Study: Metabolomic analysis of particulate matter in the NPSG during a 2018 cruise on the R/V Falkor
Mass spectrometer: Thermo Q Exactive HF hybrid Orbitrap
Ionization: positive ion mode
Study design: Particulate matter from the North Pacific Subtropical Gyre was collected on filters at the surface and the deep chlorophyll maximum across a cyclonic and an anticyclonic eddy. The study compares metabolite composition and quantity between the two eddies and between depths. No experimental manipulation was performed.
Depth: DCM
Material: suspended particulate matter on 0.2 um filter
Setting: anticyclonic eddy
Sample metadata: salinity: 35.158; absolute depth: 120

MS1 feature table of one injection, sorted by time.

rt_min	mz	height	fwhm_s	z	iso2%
11.68	116.119	3.9e4	11	-	-
11.68	438.270	3.4e4	7	-	-
11.68	247.167	3.3e4	13	-	-
11.69	501.914	4.8e4	114	-	-
11.69	185.154	4.4e4	48	-	-
11.69	222.149	4.1e4	12	-	-
11.69	152.047	4.1e4	13	-	-
11.69	117.103	3.8e4	15	-	-
11.69	285.030	3.8e4	11	-	-
11.71	245.139	4.9e4	55	-	-
11.71	152.082	4.3e4	25	-	-
11.71	216.123	3.4e4	10	-	-
11.72	192.102	4.2e4	10	-	-
11.72	130.967	3.7e4	21	-	-
11.74	226.108	4.3e4	13	-	-
11.74	231.123	4.3e4	25	-	-
11.75	173.081	4.6e4	44	-	-
11.75	115.557	3.8e4	13	-	-
11.77	249.185	4.3e4	5	-	-
11.80	264.181	4.2e4	7	-	-
11.80	422.275	3.6e4	12	-	-
11.83	95.049	6.3e4	19	-	-
11.83	366.249	3.7e4	11	-	-
11.84	60.058	7.0e4	71	-	-
11.84	260.186	4.9e4	15	-	-
11.84	160.097	4.8e4	11	-	-
11.84	127.112	4.2e4	44	-	-
11.84	113.071	4.2e4	32	-	-
11.84	382.130	4.0e4	9	-	-
11.84	337.205	3.6e4	6	-	-
11.86	292.139	4.9e4	25	-	-
11.86	292.212	4.8e4	25	-	-
11.86	166.144	4.4e4	16	-	-
11.86	87.056	3.5e4	15	-	-
11.87	284.988	4.3e4	33	-	-
11.87	184.105	4.3e4	21	-	-
11.87	101.080	3.3e4	12	-	-
11.90	335.189	4.2e4	13	-	-
11.90	192.102	3.4e4	17	-	-
11.92	392.264	4.9e4	10	-	-
11.92	142.123	3.7e4	22	-	-
11.93	84.045	4.0e4	13	-	-
11.93	285.030	4.0e4	37	-	-
11.93	353.056	3.9e4	5	-	-
11.95	144.052	4.5e4	54	-	-
11.95	136.022	4.4e4	21	-	-
11.95	152.047	4.2e4	16	-	-
11.95	131.107	3.8e4	15	-	-
11.95	153.102	3.5e4	5	-	-
11.95	253.180	3.4e4	8	-	-
11.96	125.020	8.7e4	200	-	-
11.96	136.076	3.7e4	28	-	-
11.98	209.154	4.7e4	31	-	-
11.98	140.067	4.1e4	79	-	-
11.98	119.069	3.4e4	20	-	-
11.99	413.987	7.1e4	154	-	-
11.99	101.028	3.6e4	29	-	-
12.01	95.049	7.5e4	13	-	-
12.01	176.026	5.4e4	88	-	-
12.01	143.154	4.9e4	41	-	-
12.01	398.968	4.6e4	11	-	-
12.01	105.954	4.2e4	38	-	-
12.01	207.102	4.0e4	28	-	-
12.01	287.149	3.6e4	21	-	-
12.02	154.123	4.9e4	57	-	-
12.02	294.155	4.7e4	50	-	-
12.02	264.181	4.6e4	11	-	-
12.02	167.143	4.5e4	60	-	-
12.02	195.975	4.3e4	11	-	-
12.02	232.984	3.5e4	19	-	-
12.04	235.913	8.8e4	316	-	-
12.04	143.107	4.7e4	22	-	-
12.04	122.689	4.0e4	14	-	-
12.04	233.981	4.0e4	34	-	-
12.04	315.180	3.7e4	15	-	-
12.04	117.103	3.6e4	12	-	-
12.04	173.117	3.4e4	8	-	-
12.06	223.987	6.2e4	172	-	-
12.06	153.128	4.6e4	29	-	-
12.06	438.270	4.5e4	46	-	-
12.06	96.045	4.0e4	15	-	-
12.06	318.112	3.7e4	45	-	-
12.06	329.965	3.4e4	8	-	-
12.07	410.239	3.4e4	21	-	-
12.09	279.002	4.7e4	20	-	-
12.09	123.394	3.9e4	14	-	-
12.09	346.186	3.4e4	4	-	-
12.10	149.133	3.8e4	8	-	-
12.10	160.097	3.4e4	9	-	-
12.13	126.035	4.0e4	15	-	-
12.13	335.189	3.8e4	6	-	-
12.13	88.040	3.6e4	13	-	-
12.13	272.186	3.4e4	20	-	-
12.16	398.968	4.2e4	15	-	-
12.16	331.175	3.3e4	19	-	-
12.18	327.180	3.7e4	21	-	-
12.18	227.212	3.6e4	35	-	-
12.18	290.269	3.3e4	10	-	-
12.19	93.041	3.4e4	6	-	-
12.19	126.092	3.3e4	5	-	-
